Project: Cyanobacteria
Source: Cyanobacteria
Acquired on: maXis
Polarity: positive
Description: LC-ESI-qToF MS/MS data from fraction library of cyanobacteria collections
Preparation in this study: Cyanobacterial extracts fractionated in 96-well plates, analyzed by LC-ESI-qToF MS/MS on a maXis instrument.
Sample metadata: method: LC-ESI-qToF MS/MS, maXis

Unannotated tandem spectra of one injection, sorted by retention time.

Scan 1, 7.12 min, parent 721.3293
#peak_mz,Intensity
135.080,232
137.933,254
139.041,302
142.082,228
149.059,245
160.049,245
174.069,228
183.107,311
194.133,232
196.074,223
235.130,333
249.162,219
257.144,232
257.166,223
259.124,337
260.137,223
261.111,219
261.183,228
263.131,245
299.174,245
314.208,223
319.133,254
341.175,329
363.211,403
367.231,364
375.217,311
375.267,232
385.166,245
387.210,337
399.232,215
415.249,403
472.273,232
473.320,219
489.315,263
513.371,228
719.429,999

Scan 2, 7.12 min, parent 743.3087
#peak_mz,Intensity
165.058,648
175.074,574
177.019,595
185.091,542
203.119,702
243.103,563
259.132,861
260.130,532
283.108,553
292.160,648
305.148,723
339.190,553
340.195,532
341.136,542
341.174,595
343.147,786
359.178,723
361.194,553
374.247,532
383.179,702
389.199,584
401.931,595
420.268,957
440.258,532
443.278,532
456.335,584
463.329,584
483.238,999
511.298,723
512.307,606
535.258,553
575.278,691
577.072,659
611.362,691
615.322,936
616.314,542

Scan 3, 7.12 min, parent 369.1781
#peak_mz,Intensity
94.074,764
96.997,881
105.003,602
124.080,676
129.070,999
135.080,690
137.028,646
137.128,734
154.160,690
157.082,705
160.086,661
161.027,778
173.130,690
185.043,617
193.087,661
207.031,720
213.094,852
216.928,617
225.078,588
257.106,676
258.892,808
265.089,823
266.858,543
275.116,558
279.195,588
289.110,632
293.181,632
295.110,558
313.143,558
326.216,749
327.231,940
345.217,588
351.202,573
354.039,573
355.223,734
367.251,852

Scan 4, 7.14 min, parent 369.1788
#peak_mz,Intensity
95.086,459
105.069,486
108.091,441
123.129,531
124.991,450
125.095,450
126.032,549
138.141,414
149.131,405
158.958,405
163.001,432
170.067,468
171.072,423
197.084,522
199.039,738
204.861,468
211.060,441
229.076,414
235.212,441
237.077,405
243.081,423
245.067,414
255.131,405
257.106,999
269.135,414
272.134,450
275.196,477
307.208,747
309.215,504
316.335,459
329.248,432
332.756,621
334.254,450
349.835,414
357.394,414
367.229,729

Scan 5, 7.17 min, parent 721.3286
#peak_mz,Intensity
123.043,232
128.069,134
165.054,120
175.072,209
193.079,165
203.144,141
219.138,130
226.966,125
235.136,218
243.138,130
243.942,197
245.118,128
252.142,118
259.128,343
293.139,162
301.143,144
317.133,120
317.166,123
318.174,185
337.230,158
369.238,181
371.221,165
384.249,130
385.226,146
387.214,999
388.216,192
391.200,172
406.223,128
472.306,137
489.314,440
537.186,120
589.372,151
590.364,234
689.428,130
717.413,120
719.435,538

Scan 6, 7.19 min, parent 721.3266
#peak_mz,Intensity
119.082,219
123.043,280
145.111,232
175.072,258
221.112,400
235.134,999
243.096,344
259.133,293
261.107,456
275.123,495
282.166,288
303.157,555
317.175,349
319.222,228
321.160,336
337.229,245
359.181,353
361.238,331
369.156,228
376.248,400
385.236,301
387.207,560
388.211,276
389.184,297
447.268,228
459.233,271
460.230,319
461.253,383
471.300,314
472.307,374
489.315,624
490.308,306
589.363,237
591.398,228
690.409,245
719.428,568

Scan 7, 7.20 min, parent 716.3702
#peak_mz,Intensity
93.071,478
136.084,418
146.095,470
157.100,418
158.121,418
166.085,470
172.087,393
175.111,393
187.148,435
189.086,410
191.106,401
199.143,427
204.164,452
207.099,709
216.926,418
222.106,401
223.139,504
234.085,410
245.227,410
261.120,393
325.059,393
343.198,401
356.147,418
369.244,939
370.241,760
371.147,427
376.253,726
387.216,427
405.242,410
415.250,709
469.300,538
471.313,401
489.316,999
655.428,589
660.200,478
687.439,487

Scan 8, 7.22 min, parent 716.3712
#peak_mz,Intensity
107.084,301
123.118,559
131.090,289
137.100,283
142.080,265
151.031,283
155.088,271
159.081,313
161.073,301
173.133,313
179.040,265
207.101,283
235.131,331
249.198,289
257.113,265
259.063,265
259.135,620
261.148,319
292.178,283
315.197,319
335.188,283
337.221,301
347.143,271
353.188,319
357.172,301
366.280,379
369.240,999
377.241,301
388.208,289
417.228,295
459.230,500
471.306,451
489.339,337
499.340,301
501.271,355
507.371,289

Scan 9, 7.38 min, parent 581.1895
#peak_mz,Intensity
121.100,269
127.042,490
127.149,269
128.057,286
133.069,315
141.059,315
164.036,286
167.099,269
174.027,298
175.100,304
181.095,456
185.136,263
189.129,339
200.148,274
201.130,257
227.185,304
228.068,269
234.130,263
281.184,263
285.142,257
292.076,257
293.185,345
298.181,257
301.244,274
315.207,286
317.228,310
329.198,374
359.086,257
383.747,274
413.191,263
464.994,269
469.324,596
470.326,339
520.263,263
576.367,269
579.351,999

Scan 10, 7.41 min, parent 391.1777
#peak_mz,Intensity
121.025,255
133.099,234
135.007,271
147.086,271
147.117,281
148.926,260
149.022,536
159.119,245
161.131,229
167.038,364
206.134,260
215.189,281
239.163,239
251.184,224
261.078,271
261.172,198
262.176,999
263.183,213
274.946,213
309.192,250
315.215,219
320.826,208
330.214,239
331.285,260
337.190,208
346.302,213
353.195,198
354.164,213
354.272,302
363.148,203
371.259,224
374.314,208
383.864,224
388.245,213
389.110,297
389.277,271

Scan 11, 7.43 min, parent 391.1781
#peak_mz,Intensity
109.045,89
131.086,87
133.083,79
138.158,83
149.024,208
150.023,87
175.005,110
179.070,150
195.009,73
197.020,81
217.158,104
218.130,127
242.762,71
248.168,83
250.167,87
261.165,73
262.179,999
263.182,164
264.191,81
268.129,71
292.155,90
298.024,79
305.922,81
313.169,79
317.183,96
331.891,81
337.015,96
343.223,94
344.232,77
347.188,92
348.149,77
373.152,73
374.352,85
388.226,92
388.291,75
389.266,150

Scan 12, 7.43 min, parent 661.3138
#peak_mz,Intensity
105.002,581
121.028,628
149.088,569
152.151,523
179.068,546
207.102,860
217.105,546
231.105,732
259.128,721
263.163,721
301.169,546
309.171,616
316.149,592
319.227,837
326.169,523
327.220,569
341.200,535
343.140,569
359.175,721
362.190,999
385.236,535
391.248,535
403.259,569
443.274,860
461.284,744
461.325,535
462.283,732
495.262,558
527.303,895
528.324,604
556.280,523
593.354,604
611.387,581
626.422,732
627.424,918
659.422,674

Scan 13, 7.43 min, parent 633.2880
#peak_mz,Intensity
136.084,238
146.098,270
161.055,497
195.084,221
226.958,221
243.141,313
249.182,394
250.185,259
260.124,238
261.108,221
265.185,291
267.116,232
279.136,243
319.216,232
332.221,216
343.191,378
349.156,232
357.200,232
361.179,259
375.115,221
375.250,378
397.378,227
429.330,232
457.285,254
467.320,238
475.312,351
477.766,232
484.300,227
501.314,999
502.325,291
564.826,238
567.407,232
569.195,232
584.234,340
599.394,356
629.329,286

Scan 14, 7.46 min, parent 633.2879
#peak_mz,Intensity
137.080,357
148.053,421
149.093,350
157.097,343
159.079,335
161.055,999
163.075,314
175.071,635
226.951,343
243.104,328
245.118,500
249.177,507
259.129,828
260.132,549
261.111,657
275.126,343
276.126,314
297.187,378
311.225,307
320.263,343
332.156,307
344.239,328
361.168,321
391.245,350
393.200,321
401.270,450
403.791,314
441.263,364
458.274,335
497.352,735
500.346,385
501.319,371
502.317,343
584.341,321
631.371,321
631.465,335

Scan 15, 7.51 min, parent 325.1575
#peak_mz,Intensity
115.067,385
139.110,321
155.106,532
162.121,403
181.054,467
195.098,394
199.062,422
214.988,449
215.198,449
217.193,357
231.208,330
259.108,339
267.156,403
269.160,367
273.253,348
275.125,357
278.223,541
279.170,422
282.702,522
283.150,412
285.168,302
285.281,944
286.324,376
287.176,348
291.203,504
297.084,339
299.149,385
303.184,431
305.251,330
307.267,348
309.262,330
317.172,513
323.152,412
323.195,577
323.253,999

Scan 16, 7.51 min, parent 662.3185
#peak_mz,Intensity
149.021,102
159.122,115
161.055,121
187.148,95
191.116,121
221.116,145
259.129,182
274.185,134
277.132,97
307.159,148
319.220,165
333.179,137
343.184,119
359.183,119
359.228,191
360.189,102
365.264,115
374.283,97
386.165,98
425.270,193
427.246,999
428.244,249
429.262,104
429.291,117
445.214,100
461.278,108
467.277,102
499.354,104
511.337,132
525.323,173
528.348,110
529.343,247
560.318,111
658.399,318
659.411,353
660.417,197

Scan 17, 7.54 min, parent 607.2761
#peak_mz,Intensity
125.061,185
161.054,176
173.058,155
177.094,137
209.137,146
223.090,140
247.126,143
259.130,349
267.159,167
274.192,140
289.197,143
305.179,146
308.312,179
320.224,233
325.209,221
330.251,137
331.210,161
345.204,155
362.293,161
363.309,149
371.298,280
375.254,999
379.180,158
380.302,170
381.277,149
389.276,146
421.226,143
446.286,149
471.296,137
471.339,230
491.417,161
503.333,167
560.482,137
573.373,238
590.378,164
604.304,140

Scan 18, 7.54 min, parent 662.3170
#peak_mz,Intensity
207.100,250
223.133,216
229.123,253
243.137,250
247.101,266
258.155,210
259.124,346
261.142,283
273.141,243
273.182,300
275.161,326
291.197,236
307.155,280
316.195,253
343.186,323
347.259,203
357.205,230
359.211,253
365.266,419
387.216,290
389.227,273
401.231,283
427.249,430
429.295,197
451.281,296
455.284,330
509.314,226
526.283,246
527.298,553
530.366,226
593.376,246
612.413,240
629.397,223
658.398,306
659.411,999
660.411,406

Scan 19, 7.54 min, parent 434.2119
#peak_mz,Intensity
97.062,234
105.078,275
107.084,298
123.119,321
130.160,380
131.087,345
142.086,269
142.938,222
144.101,257
149.094,269
154.072,245
156.107,292
174.098,298
188.077,263
209.192,275
217.150,216
247.176,228
253.156,257
261.147,263
268.051,222
272.166,280
275.188,269
279.080,275
297.149,245
309.222,275
324.258,327
365.266,461
366.274,222
369.235,596
371.291,216
371.337,269
374.268,999
375.274,450
379.220,251
399.206,251
432.314,415

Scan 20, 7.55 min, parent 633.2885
#peak_mz,Intensity
161.059,145
193.084,86
194.086,64
207.103,62
217.108,55
243.136,48
259.133,103
261.108,52
265.177,59
274.114,57
275.123,68
289.178,60
293.139,73
301.173,68
347.178,51
371.226,51
373.193,63
375.248,54
376.254,63
401.266,999
402.268,333
405.254,53
429.298,61
432.275,47
441.301,59
443.243,56
475.306,51
484.306,54
497.339,64
501.318,312
502.324,157
597.373,51
599.393,103
601.372,84
630.447,56
631.268,57

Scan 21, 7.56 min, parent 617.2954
#peak_mz,Intensity
137.057,340
161.099,460
177.089,744
203.100,368
213.171,354
231.094,354
233.134,347
235.088,333
242.196,375
259.129,673
267.163,489
273.179,559
273.204,361
282.713,354
286.159,333
287.160,411
309.221,567
319.225,999
329.243,361
331.217,624
343.723,510
359.180,368
365.267,878
369.235,609
387.237,496
401.263,447
402.274,347
403.277,411
417.278,383
472.328,383
485.326,616
501.315,517
567.337,397
583.405,383
602.437,411
615.385,928

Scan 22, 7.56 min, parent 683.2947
#peak_mz,Intensity
107.084,308
161.059,999
165.053,255
219.140,319
259.132,739
262.116,287
273.151,282
287.123,303
289.153,287
297.177,260
299.202,314
300.187,292
311.141,303
317.233,287
333.198,431
338.226,266
341.201,388
344.188,287
349.157,298
357.163,319
373.191,292
375.208,409
383.234,282
387.214,292
427.241,446
434.289,601
489.309,356
491.314,446
546.412,308
551.333,856
552.339,542
617.408,457
618.386,276
639.393,266
681.384,659
681.422,888

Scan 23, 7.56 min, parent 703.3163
#peak_mz,Intensity
95.050,595
117.070,574
162.065,552
181.108,669
193.121,531
194.090,606
207.098,807
226.951,510
235.134,584
241.125,606
243.141,531
247.101,563
259.134,680
303.163,680
318.141,648
319.230,606
341.168,850
350.210,521
355.150,552
362.315,510
387.210,691
401.274,712
402.249,542
426.289,510
431.247,542
434.287,574
441.219,552
471.309,616
485.402,648
486.686,627
553.370,563
571.360,776
629.386,542
655.366,797
667.432,584
701.415,999

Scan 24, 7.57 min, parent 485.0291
#peak_mz,Intensity
119.083,318
129.060,325
131.089,380
133.107,368
144.101,361
145.102,527
147.116,318
168.067,435
191.105,674
201.126,404
207.027,386
209.028,447
223.066,999
227.055,502
235.174,300
282.054,343
283.053,404
287.163,318
288.919,570
297.084,312
298.082,851
299.078,625
300.077,753
301.061,772
303.890,318
355.066,368
355.222,325
370.283,312
373.097,551
374.102,306
381.386,318
403.004,300
448.108,392
468.319,325
482.288,349
482.362,306

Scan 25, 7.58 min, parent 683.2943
#peak_mz,Intensity
107.078,560
133.035,691
139.030,593
150.128,691
151.041,582
164.088,604
169.014,549
169.104,538
181.094,549
184.106,527
206.092,593
227.073,516
259.135,999
260.135,538
273.180,691
276.126,516
277.225,549
299.192,758
306.181,560
309.229,724
341.230,527
343.266,571
369.893,538
415.248,604
434.290,713
453.262,691
466.297,549
479.319,538
525.320,691
527.813,527
551.337,867
552.333,966
615.411,527
623.408,593
665.393,812
681.383,955

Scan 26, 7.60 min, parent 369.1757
#peak_mz,Intensity
96.046,40
108.998,46
109.099,38
121.039,39
124.992,44
135.125,53
142.087,54
143.055,48
143.088,43
147.112,38
147.137,43
148.121,43
149.140,52
151.117,58
156.958,38
159.116,55
164.149,41
191.142,38
205.162,39
217.126,42
227.179,39
243.228,57
251.999,38
260.206,38
280.145,50
287.015,41
304.164,44
305.328,39
309.218,999
310.224,77
326.206,41
344.251,45
350.268,68
355.067,74
366.265,88
367.222,64

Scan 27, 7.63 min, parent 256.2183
#peak_mz,Intensity
133.081,859
133.100,999
134.116,959
147.120,699
174.133,839
215.195,819
220.216,719
254.053,799
254.174,759

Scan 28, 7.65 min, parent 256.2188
#peak_mz,Intensity
102.090,569
111.079,676
130.132,676
133.102,599
149.138,768
159.112,646
197.916,569
219.213,569
239.152,999
254.206,538
254.244,676

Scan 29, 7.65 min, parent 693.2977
#peak_mz,Intensity
121.098,268
161.056,393
171.126,328
173.095,239
174.065,263
189.100,303
243.098,234
259.132,249
275.089,447
280.016,263
288.102,224
293.109,318
309.225,253
311.117,253
321.865,234
327.190,333
347.256,224
367.226,318
371.978,229
399.265,239
405.255,253
436.279,234
449.989,229
461.285,999
481.329,239
487.258,249
491.308,239
532.244,249
559.346,428
561.342,338
578.886,234
644.408,234
645.412,224
647.787,224
659.391,273
691.408,870

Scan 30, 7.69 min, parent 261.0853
#peak_mz,Intensity
105.069,324
110.974,472
114.039,397
129.053,361
135.116,407
141.059,370
142.071,462
152.075,388
161.129,342
164.067,370
172.942,453
191.113,472
194.099,333
215.183,342
225.091,509
233.933,509
241.161,426
245.153,342
258.278,314
259.083,999
259.114,527
259.174,305
259.285,583
